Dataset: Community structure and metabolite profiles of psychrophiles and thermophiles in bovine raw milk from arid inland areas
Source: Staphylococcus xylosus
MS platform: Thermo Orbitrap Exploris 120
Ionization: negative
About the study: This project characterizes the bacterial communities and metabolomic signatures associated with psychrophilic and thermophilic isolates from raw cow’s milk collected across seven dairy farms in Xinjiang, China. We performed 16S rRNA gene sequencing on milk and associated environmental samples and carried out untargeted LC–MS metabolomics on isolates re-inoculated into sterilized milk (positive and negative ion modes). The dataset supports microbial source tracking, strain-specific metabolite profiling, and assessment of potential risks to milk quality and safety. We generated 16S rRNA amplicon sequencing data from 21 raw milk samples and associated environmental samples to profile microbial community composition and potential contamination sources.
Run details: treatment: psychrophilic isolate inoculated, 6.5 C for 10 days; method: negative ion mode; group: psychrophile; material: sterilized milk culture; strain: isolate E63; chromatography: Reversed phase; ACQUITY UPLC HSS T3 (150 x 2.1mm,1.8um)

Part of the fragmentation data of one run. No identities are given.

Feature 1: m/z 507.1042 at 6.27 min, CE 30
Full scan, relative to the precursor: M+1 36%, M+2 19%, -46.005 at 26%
m/z	Height
329.0021	0.06
461.0988	1.00
462.1009	0.14

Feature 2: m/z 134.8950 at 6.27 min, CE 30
m/z	Height
134.0477	0.01
134.8663	0.04
134.8951	1.00
134.9164	0.01
134.9220	0.01

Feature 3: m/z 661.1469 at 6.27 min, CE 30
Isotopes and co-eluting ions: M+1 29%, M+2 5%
m/z	Height
103.0406	0.45
241.2201	0.22
255.2336	0.27
289.0308	0.32
309.0352	0.19
311.0307	0.24
329.0396	0.26
331.0379	1.00
351.0431	0.41
375.0656	0.19
395.0722	0.29
415.0791	0.39
435.0860	0.46
475.0927	0.91
495.1025	0.32
511.1720	0.57
585.9915	0.17

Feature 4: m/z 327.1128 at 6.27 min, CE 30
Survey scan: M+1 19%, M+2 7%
m/z	Height
111.2455	0.46
112.0714	0.37
197.4846	0.39
213.4332	0.46
258.6562	0.40
281.2863	1.00

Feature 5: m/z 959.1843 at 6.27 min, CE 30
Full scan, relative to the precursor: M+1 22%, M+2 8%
m/z	Height
513.0546	0.59
533.0618	0.77
553.0684	0.69
573.0696	0.82
593.0756	1.00
613.0893	0.74
633.0989	0.81
653.0929	0.82
673.1078	0.76
693.1096	0.83

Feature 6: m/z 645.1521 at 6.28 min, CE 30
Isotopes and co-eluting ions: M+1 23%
m/z	Height
255.2328	0.17
299.0533	0.10
319.0568	0.20
339.0626	0.37
359.0702	0.39
379.0738	0.52
399.0821	1.00
419.0887	0.75
420.0943	0.10
439.0949	0.35
459.1033	0.29
479.1100	0.53
480.1107	0.11
499.1185	0.11
512.1725	0.21
513.1675	0.20
627.5215	0.47

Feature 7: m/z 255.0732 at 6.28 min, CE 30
m/z	Height
255.0670	0.09
255.2019	0.03
255.2336	1.00

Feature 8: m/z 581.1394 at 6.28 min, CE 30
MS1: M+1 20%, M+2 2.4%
m/z	Height
61.9887	0.14
116.9290	0.41
140.0142	0.05
152.9969	0.07
255.2360	0.06
275.0507	0.06
295.0544	0.06
295.2655	0.15
315.0645	0.09
335.0715	0.11
355.0756	0.21
375.0829	0.18
395.0941	0.07
415.0956	0.10
435.1049	0.12
485.3291	1.00
486.3353	0.07
496.2299	0.06
500.7260	0.05
534.1400	0.11
535.1381	0.15

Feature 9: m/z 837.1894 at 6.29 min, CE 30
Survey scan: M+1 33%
m/z	Height
116.9297	0.40
152.9975	0.30
279.2339	0.27
283.2636	0.45
284.2687	0.22
398.1492	0.22
407.1692	0.24
471.0850	0.34
491.0906	0.76
511.0988	0.60
531.1044	0.64
551.1096	0.70
571.1231	0.53
575.0935	0.28
591.1204	0.34
611.1317	1.00
631.1300	0.67
785.6592	0.45

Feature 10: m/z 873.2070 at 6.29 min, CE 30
m/z	Height
100.9340	1.00
144.9244	0.28
188.8947	0.11
281.2489	0.13
367.3571	0.13
386.2255	0.09
507.1029	0.13
521.6044	0.10
527.1101	0.13
547.1130	0.12
607.1290	0.10
607.3632	0.10
627.1409	0.38
647.1439	0.15
812.6721	0.25
813.6483	0.15
836.4635	0.10
837.4794	0.16
861.4615	0.10

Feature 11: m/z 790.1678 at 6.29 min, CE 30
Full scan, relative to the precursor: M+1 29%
m/z	Height
114.9629	0.23
116.9288	0.81
242.2245	0.25
255.2331	0.69
280.2352	0.29
281.2489	1.00
282.2535	0.27
283.2653	0.57
284.2694	0.35
369.8023	0.25
397.8945	0.29
431.1957	0.28
507.7750	0.28

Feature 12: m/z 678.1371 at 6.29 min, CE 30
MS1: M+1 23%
m/z	Height
103.2956	0.94
142.9840	0.76
181.7169	1.00
242.4510	0.79
592.0491	0.95
